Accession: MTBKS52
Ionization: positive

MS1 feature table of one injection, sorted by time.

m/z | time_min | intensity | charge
114.975 | 12.64 | 6.1e0 | -
495.392 | 12.64 | 3.0e0 | -
715.211 | 12.64 | 2.0e0 | -
522.363 | 12.65 | 3.0e1 | -
153.954 | 12.66 | 6.1e0 | -
130.964 | 12.67 | 1.2e1 | -
159.972 | 12.67 | 9.1e0 | -
114.019 | 12.67 | 6.6e0 | -
101.505 | 12.67 | 4.1e0 | -
108.027 | 12.67 | 4.1e0 | -
156.962 | 12.67 | 3.0e0 | -
335.255 | 12.68 | 7.1e0 | -
109.524 | 12.68 | 3.0e0 | -
115.970 | 12.69 | 2.5e1 | -
101.012 | 12.69 | 1.0e1 | -
301.152 | 12.69 | 7.2e0 | -
246.867 | 12.69 | 2.0e0 | -
113.017 | 12.70 | 2.3e1 | -
158.003 | 12.70 | 1.0e1 | -
103.959 | 12.70 | 4.1e0 | -
124.956 | 12.70 | 4.1e0 | -
489.275 | 12.71 | 7.1e0 | -
144.988 | 12.72 | 1.1e1 | -
138.979 | 12.73 | 9.1e0 | -
102.034 | 12.73 | 5.1e0 | -
165.990 | 12.74 | 2.6e1 | -
178.991 | 12.74 | 6.1e0 | -
113.518 | 12.74 | 5.1e0 | -
339.281 | 12.74 | 4.1e0 | -
639.195 | 12.74 | 3.0e0 | -
110.521 | 12.74 | 7.1e0 | -
451.368 | 12.74 | 7.1e0 | -
491.266 | 12.74 | 5.1e0 | -
146.973 | 12.75 | 7.8e0 | -
387.826 | 12.75 | 4.1e0 | -
143.960 | 12.76 | 3.5e1 | -
100.015 | 12.76 | 1.7e1 | -
385.299 | 12.76 | 1.3e1 | -
429.324 | 12.78 | 2.4e1 | -
468.388 | 12.78 | 1.3e1 | -
159.970 | 12.78 | 6.1e0 | -
113.964 | 12.79 | 2.7e1 | -
115.966 | 12.79 | 2.4e1 | -
112.520 | 12.79 | 2.3e1 | -
108.961 | 12.79 | 6.0e0 | -
563.204 | 12.79 | 7.1e0 | -
241.891 | 12.80 | 2.6e1 | -
363.308 | 12.81 | 1.0e1 | -
391.842 | 12.81 | 3.0e0 | -
114.015 | 12.82 | 5.8e0 | -
285.927 | 12.82 | 3.0e0 | -
130.006 | 12.83 | 3.0e0 | -
465.744 | 12.83 | 2.0e0 | -
145.964 | 12.84 | 1.9e1 | -
112.966 | 12.84 | 1.0e1 | -
137.974 | 12.85 | 1.6e1 | -
158.967 | 12.85 | 3.8e1 | -
140.999 | 12.86 | 2.7e1 | -
169.980 | 12.86 | 7.1e0 | -
101.503 | 12.86 | 7.1e0 | -
131.541 | 12.86 | 3.0e0 | -
143.001 | 12.87 | 1.1e1 | -
339.311 | 12.87 | 2.0e0 | -
113.969 | 12.88 | 3.2e1 | -
101.971 | 12.88 | 8.1e0 | -
178.977 | 12.88 | 5.1e0 | -
409.361 | 12.88 | 2.0e0 | -
112.517 | 12.89 | 2.4e1 | -
159.973 | 12.89 | 7.1e0 | -
112.117 | 12.89 | 5.1e0 | -
340.369 | 12.90 | 1.7e1 | -
149.022 | 12.90 | 6.4e0 | -
101.509 | 12.90 | 9.1e0 | -
155.969 | 12.90 | 5.1e0 | -
242.890 | 12.92 | 7.1e0 | -
158.010 | 12.92 | 6.5e0 | -
172.000 | 12.92 | 5.1e0 | -
102.087 | 12.92 | 4.1e0 | -
385.297 | 12.93 | 1.4e1 | -
261.908 | 12.93 | 6.1e0 | -
146.995 | 12.93 | 4.1e0 | -
186.967 | 12.94 | 3.0e1 | -
340.360 | 12.94 | 2.3e1 | -
142.995 | 12.94 | 1.7e1 | -
183.961 | 12.94 | 7.1e0 | -
185.981 | 12.94 | 4.1e0 | -
273.182 | 12.94 | 3.0e0 | -
182.977 | 12.96 | 3.0e1 | -
433.265 | 12.96 | 6.7e0 | -
103.960 | 12.96 | 4.1e0 | -
182.966 | 12.96 | 2.5e1 | -
137.964 | 12.96 | 6.2e0 | -
489.262 | 12.96 | 6.1e0 | -
284.910 | 12.97 | 1.0e1 | -
394.352 | 12.97 | 8.1e0 | -
140.463 | 12.97 | 5.9e0 | -
145.957 | 12.98 | 1.3e1 | -
114.980 | 12.98 | 4.1e0 | -
637.224 | 12.98 | 3.0e0 | -
363.322 | 12.99 | 1.0e1 | -
126.975 | 12.99 | 7.9e0 | -
114.965 | 12.99 | 2.0e0 | -
385.304 | 13.00 | 1.3e1 | -
125.966 | 13.00 | 7.1e0 | -
364.348 | 13.00 | 5.1e0 | -
110.520 | 13.00 | 3.0e0 | -
614.478 | 13.01 | 4.1e0 | -
113.524 | 13.01 | 4.0e0 | -
241.887 | 13.01 | 2.3e1 | -
178.992 | 13.01 | 1.0e1 | -
172.986 | 13.02 | 5.1e0 | -
158.967 | 13.03 | 3.7e1 | -
109.521 | 13.03 | 4.1e0 | -
223.990 | 13.04 | 1.9e1 | -
509.289 | 13.05 | 1.0e1 | -
102.511 | 13.05 | 6.1e0 | -
386.283 | 13.05 | 2.0e0 | -
147.948 | 13.06 | 3.0e0 | -
591.112 | 13.06 | 2.0e0 | -
182.969 | 13.07 | 3.1e1 | -
163.994 | 13.07 | 7.1e0 | -
101.012 | 13.08 | 7.2e0 | -
474.280 | 13.08 | 3.0e0 | -
179.990 | 13.08 | 2.0e0 | -
185.996 | 13.09 | 6.1e0 | -
117.963 | 13.10 | 9.1e0 | -
241.889 | 13.11 | 2.4e1 | -
258.906 | 13.11 | 8.2e0 | -
244.882 | 13.11 | 5.1e0 | -
149.028 | 13.11 | 5.1e0 | -
291.893 | 13.12 | 4.1e0 | -
526.433 | 13.12 | 7.1e0 | -
102.097 | 13.13 | 4.1e0 | -
502.376 | 13.14 | 3.0e0 | -
795.182 | 13.14 | 3.0e0 | -
141.000 | 13.15 | 3.0e1 | -
145.960 | 13.15 | 2.1e1 | -
160.990 | 13.15 | 6.1e0 | -
195.993 | 13.15 | 5.6e0 | -
224.992 | 13.15 | 4.1e0 | -
473.365 | 13.15 | 3.0e0 | -
465.744 | 13.15 | 3.0e0 | -
100.013 | 13.16 | 1.7e1 | -
108.025 | 13.16 | 4.1e0 | -
398.359 | 13.16 | 3.0e0 | -
223.997 | 13.17 | 2.2e1 | -
101.508 | 13.18 | 7.1e0 | -
146.986 | 13.18 | 6.1e0 | -
111.859 | 13.18 | 2.0e0 | -
508.400 | 13.18 | 2.0e0 | -
154.972 | 13.19 | 2.2e1 | -
267.904 | 13.19 | 5.1e0 | -
343.792 | 13.20 | 2.0e0 | -
286.915 | 13.21 | 1.2e1 | -
145.956 | 13.23 | 1.9e1 | -
245.891 | 13.23 | 1.3e1 | -
137.969 | 13.23 | 1.3e1 | -
159.976 | 13.23 | 6.8e0 | -
102.511 | 13.23 | 5.1e0 | -
109.024 | 13.24 | 4.1e0 | -
450.756 | 13.24 | 2.0e0 | -
143.968 | 13.25 | 3.7e1 | -
100.017 | 13.25 | 1.6e1 | -
284.917 | 13.25 | 1.2e1 | -
101.510 | 13.25 | 1.0e1 | -
224.992 | 13.25 | 7.0e0 | -
291.130 | 13.26 | 5.1e0 | -
137.963 | 13.27 | 8.1e0 | -
289.113 | 13.27 | 2.0e0 | -
160.987 | 13.28 | 7.1e0 | -
141.993 | 13.28 | 2.4e1 | -
470.163 | 13.28 | 2.0e0 | -
505.263 | 13.29 | 2.5e1 | -
540.209 | 13.29 | 8.1e0 | -
527.443 | 13.29 | 5.1e0 | -
166.985 | 13.29 | 4.1e0 | -
110.019 | 13.30 | 2.5e1 | -
128.961 | 13.30 | 1.0e1 | -
313.271 | 13.30 | 8.1e0 | -
448.265 | 13.31 | 9.8e0 | -
195.997 | 13.31 | 4.1e0 | -
483.290 | 13.32 | 2.4e1 | -
101.073 | 13.32 | 1.5e1 | -
115.968 | 13.33 | 2.9e1 | -
156.989 | 13.34 | 9.1e0 | -
338.283 | 13.35 | 1.1e1 | -
506.244 | 13.35 | 8.1e0 | -
158.967 | 13.36 | 2.9e1 | -
145.962 | 13.36 | 1.6e1 | -
117.965 | 13.36 | 1.2e1 | -
337.286 | 13.37 | 3.5e1 | -
483.283 | 13.37 | 2.2e1 | -
435.261 | 13.37 | 9.1e0 | -
196.002 | 13.37 | 9.1e0 | -
113.018 | 13.38 | 3.2e1 | -
539.199 | 13.38 | 3.0e1 | -
541.188 | 13.38 | 1.2e1 | -
186.975 | 13.39 | 3.4e1 | -
213.892 | 13.39 | 5.1e0 | -
263.238 | 13.39 | 5.1e0 | -
270.103 | 13.39 | 2.6e1 | -
141.962 | 13.40 | 3.7e1 | -
312.271 | 13.40 | 3.4e1 | -
101.012 | 13.40 | 7.0e0 | -
101.018 | 13.41 | 5.3e0 | -
182.962 | 13.42 | 3.3e1 | -
124.961 | 13.42 | 9.1e0 | -
113.968 | 13.43 | 2.6e1 | -
138.975 | 13.43 | 1.3e1 | -
114.017 | 13.43 | 9.1e0 | -
111.774 | 13.43 | 4.1e0 | -
245.879 | 13.44 | 1.7e1 | -
158.012 | 13.44 | 6.5e0 | -
127.971 | 13.44 | 5.1e0 | -
130.971 | 13.45 | 1.1e1 | -
538.207 | 13.45 | 4.1e0 | -
102.506 | 13.45 | 5.1e0 | -
141.987 | 13.46 | 3.0e1 | -
101.072 | 13.47 | 1.9e1 | -
110.523 | 13.47 | 5.1e0 | -
101.971 | 13.47 | 4.1e0 | -
110.023 | 13.48 | 2.4e1 | -
188.977 | 13.49 | 5.1e0 | -
335.267 | 13.49 | 3.0e0 | -
115.969 | 13.50 | 2.8e1 | -
100.015 | 13.51 | 2.0e1 | -
111.117 | 13.51 | 6.1e0 | -
241.889 | 13.52 | 2.9e1 | -
312.266 | 13.52 | 2.3e1 | -
483.289 | 13.52 | 1.8e1 | -
101.513 | 13.52 | 1.2e1 | -
256.919 | 13.52 | 7.1e0 | -
138.992 | 13.53 | 9.9e0 | -
143.000 | 13.56 | 1.3e1 | -
541.180 | 13.56 | 7.2e0 | -
159.967 | 13.56 | 6.1e0 | -
505.261 | 13.56 | 2.1e1 | -
540.211 | 13.56 | 7.1e0 | -
182.968 | 13.57 | 3.9e1 | -
110.517 | 13.57 | 4.1e0 | -
271.097 | 13.58 | 6.1e0 | -
112.519 | 13.59 | 3.4e1 | -
241.897 | 13.59 | 2.2e1 | -
158.000 | 13.59 | 4.1e0 | -
473.254 | 13.60 | 5.1e0 | -
539.201 | 13.63 | 2.6e1 | -
223.990 | 13.63 | 1.9e1 | -
195.994 | 13.63 | 5.1e0 | -
337.279 | 13.65 | 1.3e1 | -
244.891 | 13.65 | 8.1e0 | -
270.096 | 13.66 | 1.3e1 | -
110.020 | 13.67 | 2.8e1 | -
149.991 | 13.67 | 6.1e0 | -
284.915 | 13.67 | 2.0e1 | -
101.075 | 13.67 | 1.8e1 | -
100.958 | 13.67 | 6.3e0 | -
270.102 | 13.68 | 1.2e1 | -
101.013 | 13.68 | 1.0e1 | -
505.257 | 13.69 | 1.7e1 | -
290.618 | 13.69 | 1.3e1 | -
114.022 | 13.69 | 1.1e1 | -
483.433 | 13.69 | 3.0e0 | -
312.277 | 13.71 | 2.6e1 | -
539.208 | 13.72 | 2.5e1 | -
117.962 | 13.72 | 1.5e1 | -
126.965 | 13.72 | 6.1e0 | -
167.995 | 13.72 | 5.1e0 | -
620.608 | 13.72 | 3.0e0 | -
258.906 | 13.72 | 9.1e0 | -
506.264 | 13.75 | 1.0e1 | -
113.521 | 13.75 | 4.1e0 | -
111.786 | 13.75 | 3.0e0 | -
145.959 | 13.76 | 1.8e1 | -
179.002 | 13.77 | 8.1e0 | -
138.963 | 13.77 | 7.1e0 | -
447.249 | 13.78 | 2.0e1 | -
466.272 | 13.78 | 1.0e1 | -
124.963 | 13.78 | 6.1e0 | -
186.982 | 13.78 | 3.0e1 | -
541.176 | 13.78 | 1.4e1 | -
282.917 | 13.78 | 9.9e0 | -
584.510 | 13.78 | 3.0e0 | -
452.403 | 13.79 | 1.0e1 | -
286.917 | 13.80 | 1.2e1 | -
102.511 | 13.80 | 5.3e0 | -
145.955 | 13.81 | 2.1e1 | -
408.369 | 13.81 | 1.4e1 | -
137.966 | 13.81 | 1.0e1 | -
254.916 | 13.81 | 5.7e0 | -
465.268 | 13.82 | 2.8e1 | -
158.965 | 13.82 | 2.0e1 | -
101.509 | 13.82 | 1.2e1 | -
113.018 | 13.83 | 3.2e1 | -
182.971 | 13.83 | 3.9e1 | -
140.469 | 13.83 | 8.1e0 | -
160.983 | 13.83 | 7.1e0 | -
795.571 | 13.83 | 5.1e0 | -
101.012 | 13.84 | 1.1e1 | -
141.983 | 13.86 | 3.6e1 | -
223.997 | 13.86 | 2.6e1 | -
165.991 | 13.86 | 2.1e1 | -
114.019 | 13.86 | 1.2e1 | -
424.376 | 13.86 | 4.1e0 | -
540.453 | 13.87 | 4.1e0 | -
100.017 | 13.88 | 2.0e1 | -
100.961 | 13.88 | 8.7e0 | -
115.968 | 13.89 | 2.8e1 | -
263.239 | 13.89 | 7.1e0 | -
161.969 | 13.89 | 7.0e0 | -
241.891 | 13.89 | 2.3e1 | -
117.964 | 13.89 | 1.0e1 | -
109.519 | 13.89 | 5.1e0 | -
186.985 | 13.90 | 3.6e1 | -
158.969 | 13.90 | 2.2e1 | -
100.967 | 13.92 | 7.1e0 | -
244.896 | 13.93 | 1.1e1 | -
702.559 | 13.94 | 1.3e1 | -
102.127 | 13.95 | 9.4e0 | -
140.962 | 13.95 | 9.3e0 | -
113.966 | 13.96 | 1.6e1 | -
575.395 | 13.96 | 5.1e0 | -
110.520 | 13.96 | 3.0e0 | -
108.963 | 13.96 | 2.0e0 | -
165.989 | 13.97 | 2.1e1 | -
185.998 | 13.97 | 7.1e0 | -
263.247 | 13.97 | 5.1e0 | -
101.008 | 13.98 | 8.1e0 | -
139.475 | 13.98 | 3.0e0 | -
141.986 | 13.99 | 3.3e1 | -
228.208 | 13.99 | 3.0e0 | -
130.975 | 13.99 | 3.0e0 | -
111.762 | 14.00 | 4.1e0 | -
144.986 | 14.00 | 1.6e1 | -
483.427 | 14.00 | 3.0e0 | -
284.913 | 14.02 | 2.4e1 | -
142.995 | 14.02 | 2.0e1 | -
282.912 | 14.02 | 6.1e0 | -
112.085 | 14.02 | 5.1e0 | -
103.955 | 14.02 | 5.1e0 | -
102.508 | 14.02 | 4.1e0 | -
146.984 | 14.03 | 8.1e0 | -
483.427 | 14.03 | 3.0e0 | -
241.891 | 14.04 | 2.6e1 | -
531.381 | 14.04 | 6.1e0 | -
113.019 | 14.05 | 3.0e1 | -
165.993 | 14.05 | 1.9e1 | -
466.434 | 14.05 | 1.1e1 | -
399.320 | 14.05 | 1.0e1 | -
795.556 | 14.06 | 8.1e0 | -
110.018 | 14.07 | 2.1e1 | -
101.009 | 14.08 | 1.0e1 | -
927.259 | 14.08 | 4.1e0 | -
658.517 | 14.11 | 7.1e0 | -
146.982 | 14.11 | 6.1e0 | -
137.971 | 14.11 | 1.2e1 | -
284.918 | 14.13 | 2.3e1 | -
378.357 | 14.13 | 7.1e0 | -
444.353 | 14.13 | 6.1e0 | -
796.555 | 14.13 | 4.1e0 | -
927.259 | 14.13 | 4.1e0 | -
570.464 | 14.14 | 1.3e1 | -
125.970 | 14.14 | 9.1e0 | -
774.588 | 14.14 | 4.1e0 | -
141.990 | 14.15 | 3.9e1 | -
505.260 | 14.16 | 2.8e1 | -
663.463 | 14.16 | 1.0e1 | -
101.510 | 14.16 | 1.2e1 | -
539.196 | 14.18 | 2.8e1 | -
531.392 | 14.18 | 9.1e0 | -
258.923 | 14.18 | 7.1e0 | -
100.013 | 14.19 | 2.5e1 | -
142.995 | 14.19 | 1.6e1 | -
311.264 | 14.20 | 3.6e1 | -
165.996 | 14.20 | 2.4e1 | -
702.517 | 14.20 | 7.1e0 | -
584.496 | 14.20 | 5.1e0 | -
114.019 | 14.21 | 9.1e0 | -
658.537 | 14.21 | 8.1e0 | -
302.974 | 14.21 | 7.1e0 | -
293.888 | 14.21 | 4.1e0 | -
113.019 | 14.22 | 3.8e1 | -
505.258 | 14.22 | 2.5e1 | -
614.476 | 14.22 | 1.3e1 | -
399.319 | 14.22 | 9.3e0 | -
117.958 | 14.22 | 8.1e0 | -
578.599 | 14.22 | 5.1e0 | -
138.982 | 14.23 | 1.3e1 | -
610.645 | 14.23 | 6.1e0 | -
539.206 | 14.24 | 3.2e1 | 1
159.973 | 14.24 | 3.0e0 | -
110.951 | 14.25 | 4.1e0 | -
506.269 | 14.26 | 1.0e1 | -
242.887 | 14.26 | 5.5e0 | -
103.964 | 14.26 | 4.1e0 | -
158.964 | 14.27 | 1.4e1 | -
101.010 | 14.27 | 1.0e1 | -
102.126 | 14.27 | 9.1e0 | -
578.208 | 14.27 | 9.1e0 | -
100.959 | 14.27 | 8.1e0 | -
492.462 | 14.27 | 7.6e0 | -
